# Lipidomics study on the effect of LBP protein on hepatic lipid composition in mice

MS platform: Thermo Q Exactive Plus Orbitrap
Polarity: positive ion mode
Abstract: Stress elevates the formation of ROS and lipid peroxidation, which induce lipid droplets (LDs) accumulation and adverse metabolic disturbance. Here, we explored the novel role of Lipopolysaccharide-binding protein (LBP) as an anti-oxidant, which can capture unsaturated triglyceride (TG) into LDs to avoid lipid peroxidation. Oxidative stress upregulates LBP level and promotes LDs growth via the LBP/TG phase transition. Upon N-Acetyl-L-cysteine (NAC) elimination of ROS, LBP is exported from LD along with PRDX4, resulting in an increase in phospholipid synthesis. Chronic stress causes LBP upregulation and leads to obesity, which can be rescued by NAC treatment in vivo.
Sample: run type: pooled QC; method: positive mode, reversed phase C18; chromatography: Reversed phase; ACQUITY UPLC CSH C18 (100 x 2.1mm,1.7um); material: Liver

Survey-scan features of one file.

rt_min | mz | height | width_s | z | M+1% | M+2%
11.53 | 1149.7971 | 1.4e6 | 6 | 1 | 85 | 43
11.53 | 844.6432 | 1.1e6 | 9 | - | - | -
11.56 | 850.6667 | 6.3e6 | 9 | 1 | 59 | 18
11.56 | 664.6233 | 1.5e6 | 5 | 1 | 40 | -
11.56 | 1134.7854 | 1.3e6 | 5 | 1 | 61 | -
11.59 | 707.5005 | 1.1e7 | 7 | 1 | 43 | -
11.59 | 341.3041 | 1.1e7 | 6 | 1 | 26 | -
11.59 | 774.6340 | 1.0e7 | 8 | 1 | 50 | 13
11.59 | 669.5447 | 7.6e6 | 6 | 1 | 48 | -
11.59 | 717.5419 | 6.3e6 | 7 | 1 | 55 | 15
11.59 | 740.6173 | 3.1e6 | 7 | 1 | 59 | -
11.59 | 385.2726 | 2.1e6 | 6 | 1 | 26 | -
11.59 | 367.3197 | 1.3e6 | 7 | 1 | 39 | -
11.59 | 733.5150 | 1.2e6 | 7 | 1 | 54 | -
11.59 | 311.2360 | 1.0e6 | 5 | - | - | -
11.59 | 796.6200 | 9.0e5 | 10 | 1 | 43 | -
11.59 | 1361.0658 | 8.9e5 | 5 | 1 | 62 | -
11.61 | 1189.7626 | 3.1e6 | 27 | 1 | 70 | 27
11.61 | 846.6326 | 1.5e6 | 7 | 1 | 68 | -
11.63 | 629.5107 | 1.3e7 | 6 | 1 | 45 | 8
11.63 | 806.6041 | 1.2e7 | 7 | 1 | 54 | 13
11.63 | 589.5175 | 1.8e6 | 6 | 1 | 33 | -
11.63 | 916.6772 | 1.7e6 | 6 | 1 | 66 | -
11.63 | 798.6348 | 1.2e6 | 7 | - | - | -
11.63 | 878.8140 | 1.1e6 | 43 | 1 | 67 | -
11.63 | 612.5920 | 9.0e5 | 7 | - | - | -
11.65 | 622.6128 | 1.6e7 | 6 | 1 | 43 | 10
11.65 | 782.6041 | 8.2e6 | 7 | 1 | 51 | -
11.65 | 1206.7896 | 5.5e6 | 27 | 1 | 62 | 25
11.65 | 606.5808 | 2.7e6 | 6 | 1 | 48 | -
11.65 | 327.2884 | 1.9e6 | 6 | - | - | -
11.65 | 645.4856 | 1.8e6 | 6 | 1 | 44 | -
11.65 | 902.8132 | 1.7e6 | 11 | 1 | 52 | -
11.65 | 900.7995 | 1.6e6 | 7 | - | - | -
11.65 | 588.5706 | 1.3e6 | 5 | - | - | -
11.65 | 1108.7693 | 1.0e6 | 8 | 1 | 49 | -
11.65 | 1211.7452 | 9.0e5 | 19 | 1 | 66 | -
11.67 | 785.2308 | 9.9e6 | 6 | - | - | -
11.67 | 562.5544 | 9.6e6 | 5 | 1 | 39 | 7
11.67 | 602.5478 | 5.2e6 | 5 | 1 | 31 | -
11.67 | 799.2475 | 1.9e6 | 6 | 1 | 75 | 61
11.67 | 274.2733 | 1.7e6 | 52 | - | - | -
11.67 | 743.1959 | 1.5e6 | 6 | 1 | 61 | 48
11.67 | 653.5503 | 1.3e6 | 7 | 1 | 68 | -
11.67 | 681.6874 | 1.2e6 | 5 | - | - | -
11.67 | 1232.8055 | 1.0e6 | 20 | 1 | 89 | 50
11.67 | 667.6708 | 9.8e5 | 5 | - | - | -
11.67 | 353.3039 | 8.6e5 | 7 | - | - | -
11.67 | 620.5978 | 8.2e5 | 6 | - | - | -
11.68 | 716.6177 | 1.3e7 | 7 | 1 | 49 | -
11.68 | 709.5160 | 7.3e6 | 6 | 1 | 46 | 14
11.68 | 671.5602 | 7.2e6 | 6 | 1 | 50 | 16
11.68 | 655.5267 | 7.0e6 | 8 | 1 | 44 | 12
11.68 | 339.2885 | 4.4e6 | 8 | 1 | 30 | -
11.68 | 876.6827 | 3.2e6 | 7 | 1 | 58 | 16
11.68 | 890.6608 | 2.8e6 | 7 | 1 | 61 | 28
11.68 | 389.3041 | 1.8e6 | 8 | 1 | 36 | -
11.68 | 764.5722 | 1.7e6 | 38 | 1 | 60 | -
11.68 | 678.6029 | 1.2e6 | 7 | 1 | 46 | -
11.68 | 794.6416 | 1.1e6 | 13 | - | - | -
11.68 | 615.5340 | 9.7e5 | 7 | 1 | 44 | -
11.71 | 704.5562 | 3.0e6 | 6 | 1 | 58 | -
11.71 | 671.5019 | 1.3e6 | 8 | 1 | 33 | -
11.73 | 269.2258 | 5.7e6 | 7 | 1 | 21 | -
11.73 | 541.4605 | 2.4e6 | 6 | 1 | 47 | -
11.73 | 523.4502 | 2.3e6 | 6 | 1 | 46 | -
11.73 | 586.5190 | 1.3e6 | 6 | - | - | -
11.75 | 798.5989 | 4.6e6 | 7 | 1 | 49 | 13
11.75 | 828.6898 | 3.6e6 | 6 | 1 | 53 | 18
11.75 | 796.6644 | 2.1e6 | 6 | 1 | 55 | -
11.75 | 664.6221 | 1.1e6 | 6 | - | - | -
11.77 | 648.5197 | 1.4e7 | 6 | 1 | 42 | 10
11.77 | 625.4436 | 1.0e7 | 6 | 1 | 36 | 10
11.77 | 824.6137 | 3.7e6 | 6 | 1 | 61 | 22
11.77 | 1227.8975 | 3.5e6 | 5 | 1 | 80 | -
11.77 | 1222.9414 | 2.7e6 | 5 | 1 | 78 | 35
11.77 | 704.5854 | 2.4e6 | 6 | 1 | 47 | -
11.77 | 690.5653 | 2.2e6 | 6 | 1 | 54 | -
11.77 | 641.4177 | 1.7e6 | 6 | 1 | 43 | -
11.77 | 829.6505 | 1.2e6 | 13 | - | - | -
11.77 | 856.6781 | 1.0e6 | 7 | 1 | 47 | -
11.77 | 676.5506 | 9.3e5 | 5 | 1 | 50 | -
11.79 | 730.5736 | 1.6e7 | 7 | 1 | 48 | -
11.79 | 632.5973 | 1.0e7 | 6 | 1 | 42 | 10
11.79 | 614.5868 | 3.6e6 | 6 | 1 | 42 | 15
11.79 | 654.5789 | 3.4e6 | 6 | 1 | 44 | -
11.79 | 802.6833 | 2.1e6 | 7 | - | - | -
11.79 | 802.5708 | 1.8e6 | 6 | 1 | 53 | -
11.79 | 827.6697 | 1.4e6 | 8 | - | - | -
11.79 | 792.6702 | 1.1e6 | 6 | 1 | 47 | -
11.79 | 1098.7715 | 9.5e5 | 7 | 1 | 79 | -
11.80 | 719.5580 | 4.9e6 | 5 | 1 | 48 | 16
11.80 | 770.6486 | 4.0e6 | 6 | 1 | 50 | 15
11.80 | 606.5815 | 2.7e6 | 5 | 1 | 50 | -
11.80 | 764.6394 | 2.5e6 | 7 | 1 | 53 | -
11.80 | 742.6340 | 1.5e6 | 10 | 1 | 52 | -
11.80 | 735.5316 | 1.0e6 | 5 | 1 | 51 | -
11.80 | 628.5644 | 9.8e5 | 4 | - | - | -
11.80 | 697.5768 | 8.3e5 | 8 | - | - | -
11.80 | 740.6179 | 8.2e5 | 5 | - | - | -
